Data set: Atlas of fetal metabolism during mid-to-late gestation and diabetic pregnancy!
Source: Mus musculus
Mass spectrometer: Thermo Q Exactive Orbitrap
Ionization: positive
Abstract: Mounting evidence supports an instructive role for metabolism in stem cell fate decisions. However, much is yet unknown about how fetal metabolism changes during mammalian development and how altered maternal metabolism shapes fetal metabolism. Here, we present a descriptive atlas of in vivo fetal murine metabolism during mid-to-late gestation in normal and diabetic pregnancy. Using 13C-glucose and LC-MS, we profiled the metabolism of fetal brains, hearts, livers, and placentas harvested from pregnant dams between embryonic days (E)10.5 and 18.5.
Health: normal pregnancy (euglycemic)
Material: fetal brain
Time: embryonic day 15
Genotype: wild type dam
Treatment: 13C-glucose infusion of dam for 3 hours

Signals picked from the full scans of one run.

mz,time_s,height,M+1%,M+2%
178.035,243,1.7e4,-,-
277.199,243,1.6e4,-,-
167.083,246,2.5e5,-,-
149.060,246,2.0e5,-,-
103.055,246,1.8e5,11,-
166.057,246,1.7e5,-,-
166.116,246,1.7e5,-,-
212.129,246,1.7e5,-,-
229.154,246,1.4e5,-,-
212.105,246,1.1e5,-,-
166.100,246,9.3e4,-,-
166.053,246,9.3e4,-,-
120.095,246,9.1e4,-,-
213.094,246,8.6e4,-,-
478.145,246,8.0e4,-,-
207.113,246,6.7e4,-,-
244.063,246,6.3e4,-,-
120.116,246,6.2e4,-,-
114.079,246,6.1e4,-,-
382.200,246,5.9e4,-,-
227.139,246,5.3e4,-,-
267.058,246,4.4e4,-,-
120.085,246,4.0e4,-,-
114.099,246,4.0e4,-,-
212.053,246,4.0e4,-,-
149.081,246,3.4e4,-,-
447.357,246,3.3e4,-,-
180.032,246,3.2e4,-,-
498.189,246,3.1e4,-,-
171.138,246,3.1e4,-,-
247.092,246,3.0e4,-,-
104.062,246,2.8e4,-,-
324.128,246,2.7e4,-,-
365.206,246,2.6e4,-,-
212.115,246,2.6e4,-,-
186.076,246,2.3e4,-,-
320.096,246,2.2e4,-,-
121.078,246,2.0e4,-,-
198.088,246,1.9e4,-,-
252.090,246,1.8e4,-,-
505.220,246,1.7e4,-,-
374.105,246,1.7e4,-,-
158.139,246,1.6e4,-,-
225.134,246,1.4e4,-,-
166.107,249,2.5e5,11,-
150.076,249,1.3e5,-,-
212.175,249,1.2e5,-,-
210.050,249,9.5e4,-,-
184.117,249,8.2e4,-,-
302.159,249,8.0e4,-,-
245.076,249,6.0e4,-,-
269.074,249,4.4e4,-,-
322.106,249,3.1e4,-,-
548.295,249,2.8e4,-,-
329.083,249,1.8e4,-,-
119.070,252,1.2e5,-,-
415.130,252,5.7e4,-,-
258.080,252,4.9e4,-,-
101.060,252,2.9e4,-,-
298.166,252,2.7e4,-,-
352.123,252,2.6e4,-,-
159.062,252,2.1e4,-,-
354.284,252,1.7e4,-,-
406.222,252,1.4e4,-,-
250.104,255,1.5e5,-,-
212.059,255,1.1e5,-,-
212.125,255,9.2e4,-,-
166.077,255,7.2e4,-,-
252.124,255,5.8e4,-,-
182.103,255,5.5e4,-,-
137.032,255,3.9e4,-,-
254.140,255,3.6e4,-,-
200.128,255,3.5e4,-,-
168.087,255,3.2e4,-,-
137.041,258,1.9e5,-,-
137.023,258,1.2e5,-,-
362.120,258,5.8e4,-,-
148.096,258,5.6e4,-,-
129.102,258,4.8e4,-,-
208.098,258,3.5e4,-,-
302.262,258,3.1e4,-,-
132.141,261,2.3e5,-,-
137.056,261,8.2e4,-,-
119.035,261,6.3e4,-,-
137.037,261,5.3e4,-,-
164.037,261,3.7e4,-,-
293.133,261,2.4e4,-,-
206.067,261,2.1e4,-,-
132.109,265,2.0e5,-,-
307.151,265,1.8e5,-,-
154.072,265,1.5e5,-,-
268.175,265,1.0e5,-,-
205.119,265,9.9e4,-,-
212.112,265,8.3e4,-,-
85.028,265,7.1e4,-,-
268.095,265,6.8e4,-,-
297.180,265,4.3e4,-,-
144.083,265,3.4e4,-,-
255.134,265,2.5e4,-,-
215.102,265,2.1e4,-,-
